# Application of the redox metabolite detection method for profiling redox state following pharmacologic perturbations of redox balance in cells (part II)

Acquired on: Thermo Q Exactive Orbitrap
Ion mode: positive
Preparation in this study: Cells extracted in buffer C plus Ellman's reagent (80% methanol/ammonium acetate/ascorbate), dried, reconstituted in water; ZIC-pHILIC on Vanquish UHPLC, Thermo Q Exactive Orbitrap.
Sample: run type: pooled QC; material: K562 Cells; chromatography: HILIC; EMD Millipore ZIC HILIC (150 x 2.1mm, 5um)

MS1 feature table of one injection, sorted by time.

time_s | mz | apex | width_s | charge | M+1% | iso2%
176 | 708.511 | 1.2e5 | 32 | - | - | -
176 | 532.439 | 1.1e5 | 73 | - | - | -
176 | 186.196 | 1.1e5 | 33 | - | - | -
176 | 374.924 | 1.0e5 | 15 | - | - | -
176 | 399.346 | 7.2e4 | 9 | - | - | -
178 | 308.952 | 3.0e5 | 52 | - | - | -
178 | 180.065 | 2.7e5 | 13 | - | - | -
178 | 120.048 | 2.7e5 | 11 | - | - | -
178 | 155.081 | 2.6e5 | 13 | - | - | -
178 | 174.055 | 2.6e5 | 13 | - | - | -
178 | 161.096 | 2.0e5 | 119 | - | - | -
178 | 360.362 | 1.9e5 | 110 | - | - | -
178 | 480.047 | 1.9e5 | 17 | - | - | -
178 | 425.137 | 1.9e5 | 17 | - | - | -
178 | 134.979 | 1.5e5 | 11 | - | - | -
178 | 576.409 | 1.4e5 | 75 | - | - | -
178 | 482.404 | 1.3e5 | 75 | - | - | -
178 | 160.027 | 1.1e5 | 13 | - | - | -
178 | 179.106 | 1.1e5 | 121 | - | - | -
178 | 117.091 | 1.1e5 | 19 | - | - | -
178 | 193.094 | 1.0e5 | 37 | - | - | -
178 | 74.113 | 9.0e4 | 26 | - | - | -
178 | 256.175 | 8.6e4 | 37 | - | - | -
178 | 89.060 | 7.1e4 | 28 | - | - | -
178 | 120.055 | 7.1e4 | 9 | - | - | -
178 | 242.283 | 6.9e4 | 11 | - | - | -
180 | 79.016 | 4.5e5 | 9 | - | - | -
180 | 178.122 | 4.1e5 | 82 | - | - | -
180 | 79.029 | 4.0e5 | 11 | - | - | -
180 | 79.030 | 3.9e5 | 9 | - | - | -
180 | 79.025 | 3.6e5 | 19 | - | - | -
180 | 448.362 | 3.6e5 | 93 | - | - | -
180 | 250.050 | 2.8e5 | 67 | - | - | -
180 | 114.066 | 2.7e5 | 136 | - | - | -
180 | 78.926 | 2.6e5 | 9 | - | - | -
180 | 79.118 | 2.5e5 | 9 | - | - | -
180 | 79.027 | 2.4e5 | 11 | - | - | -
180 | 514.931 | 2.2e5 | 28 | - | - | -
180 | 212.212 | 1.9e5 | 104 | - | - | -
180 | 72.081 | 1.8e5 | 91 | - | - | -
